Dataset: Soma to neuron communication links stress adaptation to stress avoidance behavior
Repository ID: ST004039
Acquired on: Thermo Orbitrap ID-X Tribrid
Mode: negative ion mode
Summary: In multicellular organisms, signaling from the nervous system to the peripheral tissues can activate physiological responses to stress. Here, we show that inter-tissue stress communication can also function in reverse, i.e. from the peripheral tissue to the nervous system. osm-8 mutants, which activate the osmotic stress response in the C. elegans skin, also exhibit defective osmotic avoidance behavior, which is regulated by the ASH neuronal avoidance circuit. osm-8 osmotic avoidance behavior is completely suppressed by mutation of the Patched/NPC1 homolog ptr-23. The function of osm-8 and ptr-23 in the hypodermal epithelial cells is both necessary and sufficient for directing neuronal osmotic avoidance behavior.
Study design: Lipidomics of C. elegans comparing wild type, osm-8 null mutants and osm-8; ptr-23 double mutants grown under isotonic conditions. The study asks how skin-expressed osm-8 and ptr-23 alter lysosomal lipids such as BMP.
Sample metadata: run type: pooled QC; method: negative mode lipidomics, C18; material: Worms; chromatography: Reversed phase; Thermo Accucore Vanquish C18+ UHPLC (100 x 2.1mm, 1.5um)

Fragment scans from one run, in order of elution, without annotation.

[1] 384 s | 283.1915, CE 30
dominant: 283.264
minor: 283.184 / 283.198 / 283.330 / 283.347

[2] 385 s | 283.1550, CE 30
dominant: 283.264
minor: 283.199 / 283.347

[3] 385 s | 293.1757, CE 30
dominant: 99.926 / 193.161 / 210.936 / 293.178

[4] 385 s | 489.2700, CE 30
dominant: 59.014
intermediate: 87.009 / 168.102 / 182.942

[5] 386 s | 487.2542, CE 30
dominant: 59.014 / 67.945 / 87.009
intermediate: 90.097 / 165.813 / 276.065 / 415.477

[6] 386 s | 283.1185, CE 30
dominant: 283.264
minor: 282.252 / 283.198 / 283.330 / 283.346

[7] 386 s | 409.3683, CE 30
dominant: 59.014 / 60.638 / 61.988 / 148.755 / 183.388 / 409.372

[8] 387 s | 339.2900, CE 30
dominant: 339.286
intermediate: 133.903
minor: 60.939 / 278.152

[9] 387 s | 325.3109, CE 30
dominant: 325.313
minor: 54.444 / 68.434 / 130.701 / 236.335

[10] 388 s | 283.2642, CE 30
dominant: 283.264
minor: 283.199 / 283.330 / 283.346

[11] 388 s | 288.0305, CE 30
dominant: 59.014
intermediate: 227.973
minor: 81.078 / 185.963 / 203.974 / 228.981 / 245.038

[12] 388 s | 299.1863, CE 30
dominant: 59.014 / 87.009 / 88.925 / 217.005 / 299.188
intermediate: 83.050 / 113.061

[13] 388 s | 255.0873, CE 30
dominant: 173.047

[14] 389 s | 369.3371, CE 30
dominant: 59.014 / 99.009 / 323.332
intermediate: 125.979 / 207.912 / 362.962

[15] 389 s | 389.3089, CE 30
dominant: 59.014
minor: 66.156 / 67.848 / 87.009 / 99.045 / 102.742 / 247.580

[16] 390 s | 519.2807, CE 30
dominant: 59.014 / 97.066 / 287.995 / 503.512
intermediate: 177.092 / 206.022

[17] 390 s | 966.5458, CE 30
dominant: 141.017
minor: 301.218 / 368.443 / 615.093 / 878.981

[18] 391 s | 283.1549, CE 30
dominant: 283.264
minor: 283.198 / 283.330 / 283.346

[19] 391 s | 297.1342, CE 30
dominant: 59.014

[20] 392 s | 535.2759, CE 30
dominant: 59.014 / 89.968 / 99.045 / 134.898 / 142.065 / 159.876 / 260.133 / 409.705

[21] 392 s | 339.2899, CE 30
dominant: 339.288
minor: 139.019 / 171.038 / 245.232 / 251.775

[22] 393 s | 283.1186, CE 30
dominant: 283.264
minor: 282.253 / 283.198 / 283.330 / 283.346

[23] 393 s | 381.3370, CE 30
dominant: 381.341
minor: 51.808 / 66.464 / 67.151 / 254.655

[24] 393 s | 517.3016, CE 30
dominant: 59.014 / 113.061
intermediate: 57.035 / 126.943 / 298.905 / 409.237

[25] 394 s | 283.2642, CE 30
dominant: 283.264
minor: 283.198 / 283.330 / 283.347

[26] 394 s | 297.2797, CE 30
dominant: 297.281
minor: 87.009

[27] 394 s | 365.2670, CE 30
dominant: 283.264
intermediate: 365.271
minor: 100.394 / 125.506 / 187.422 / 266.434

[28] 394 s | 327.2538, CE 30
dominant: 327.256
intermediate: 59.014 / 167.973 / 309.247

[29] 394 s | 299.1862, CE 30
dominant: 59.014 / 299.188
intermediate: 87.008 / 127.913 / 227.994

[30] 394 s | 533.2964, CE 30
dominant: 59.014 / 68.940 / 97.067 / 194.820 / 449.833

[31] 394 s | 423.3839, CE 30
dominant: 423.385
intermediate: 60.722 / 399.393

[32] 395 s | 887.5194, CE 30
dominant: 301.217 / 302.221 / 303.224
intermediate: 257.227 / 258.231 / 813.514
minor: 168.043 / 203.180 / 204.183 / 224.070 / 225.072 / 259.235 / 304.227 / 460.852 / 527.297 / 528.301 / 529.304 / 812.520

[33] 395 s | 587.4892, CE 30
dominant: 100.993 / 115.026 / 129.193 / 334.078

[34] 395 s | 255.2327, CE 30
dominant: 255.232
minor: 87.009

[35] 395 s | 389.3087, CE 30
dominant: 59.014
minor: 56.151 / 56.410 / 81.986 / 97.625 / 100.485

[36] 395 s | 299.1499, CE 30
dominant: 87.009 / 299.149

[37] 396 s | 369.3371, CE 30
dominant: 59.014 / 369.341
intermediate: 99.009 / 339.142

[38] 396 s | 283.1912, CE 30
dominant: 283.264
minor: 283.197

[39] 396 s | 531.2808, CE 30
dominant: 59.014 / 66.073 / 88.157 / 140.003

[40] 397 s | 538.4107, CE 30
dominant: 99.009

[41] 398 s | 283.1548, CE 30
dominant: 283.264
minor: 283.197

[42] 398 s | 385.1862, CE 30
dominant: 59.014
intermediate: 131.827 / 363.338

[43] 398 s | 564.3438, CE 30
dominant: 564.344
minor: 62.705 / 127.041 / 151.525 / 346.181

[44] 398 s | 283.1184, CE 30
dominant: 283.264
minor: 282.252 / 283.197 / 283.347

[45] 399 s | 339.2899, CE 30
dominant: 339.287
minor: 77.051 / 149.186 / 158.922 / 215.946 / 223.062 / 289.854

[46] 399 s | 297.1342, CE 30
dominant: 87.009 / 297.135

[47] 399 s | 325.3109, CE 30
dominant: 325.315
intermediate: 281.213
minor: 129.985 / 139.077 / 151.806 / 194.003

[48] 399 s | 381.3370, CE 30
dominant: 381.341
minor: 59.014 / 77.928 / 152.930

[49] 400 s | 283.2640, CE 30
dominant: 283.264
minor: 83.050

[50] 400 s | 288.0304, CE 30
dominant: 59.014
intermediate: 227.973
minor: 60.050 / 185.963 / 203.973 / 228.008 / 228.983 / 282.754

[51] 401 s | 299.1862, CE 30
dominant: 59.014 / 87.009 / 217.005 / 299.189
intermediate: 113.061 / 127.038 / 244.770 / 292.196

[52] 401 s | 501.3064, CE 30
dominant: 59.014
intermediate: 138.824 / 234.962 / 336.046

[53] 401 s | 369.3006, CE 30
dominant: 59.014 / 369.295
intermediate: 82.112 / 253.973 / 309.346

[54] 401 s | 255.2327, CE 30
dominant: 255.232
minor: 87.008

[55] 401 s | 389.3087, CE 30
dominant: 59.014
minor: 57.311 / 87.009 / 140.984 / 156.429 / 197.661 / 230.724

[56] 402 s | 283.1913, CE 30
dominant: 283.264
minor: 283.197

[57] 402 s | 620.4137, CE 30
dominant: 99.009
minor: 118.949 / 181.012 / 282.169 / 319.227 / 359.405 / 508.261 / 620.413

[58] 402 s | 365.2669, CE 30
dominant: 283.264
minor: 74.924 / 161.825 / 203.963

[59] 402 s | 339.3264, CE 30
dominant: 339.329
intermediate: 82.870 / 127.859 / 159.991 / 160.015 / 194.036

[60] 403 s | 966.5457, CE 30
dominant: 141.017
minor: 172.196 / 204.096 / 301.216 / 331.238 / 383.449 / 561.285 / 781.598 / 827.203 / 834.928

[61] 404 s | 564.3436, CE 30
dominant: 564.344
minor: 85.004 / 99.009 / 346.178

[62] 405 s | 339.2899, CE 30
dominant: 339.286
minor: 50.992 / 73.984 / 232.076 / 301.784 / 311.749

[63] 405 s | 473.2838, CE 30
dominant: 473.284
intermediate: 59.014
minor: 87.009 / 143.071 / 263.896 / 344.163 / 351.269

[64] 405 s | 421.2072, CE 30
dominant: 59.496 / 72.792 / 99.045 / 161.634 / 175.087

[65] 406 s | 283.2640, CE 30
dominant: 283.264
minor: 83.050

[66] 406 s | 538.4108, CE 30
dominant: 99.009
minor: 59.014 / 101.149

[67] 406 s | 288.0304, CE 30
dominant: 59.014
minor: 106.863 / 185.964 / 203.973 / 227.973 / 228.980

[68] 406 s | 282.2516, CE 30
dominant: 282.251
minor: 56.415 / 62.714 / 83.267 / 103.997 / 175.860 / 269.351

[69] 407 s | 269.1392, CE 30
dominant: 199.019

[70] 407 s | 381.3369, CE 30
dominant: 381.342
intermediate: 150.295 / 168.431
minor: 60.736

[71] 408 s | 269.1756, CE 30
dominant: 269.176
intermediate: 72.993

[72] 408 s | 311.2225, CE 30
dominant: 311.222
intermediate: 223.208

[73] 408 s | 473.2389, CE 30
dominant: 59.014
intermediate: 51.919 / 63.932 / 83.942 / 87.009 / 153.009 / 261.777 / 299.035

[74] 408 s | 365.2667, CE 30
dominant: 283.264
intermediate: 158.733
minor: 60.846 / 75.208 / 77.295 / 150.176 / 256.194
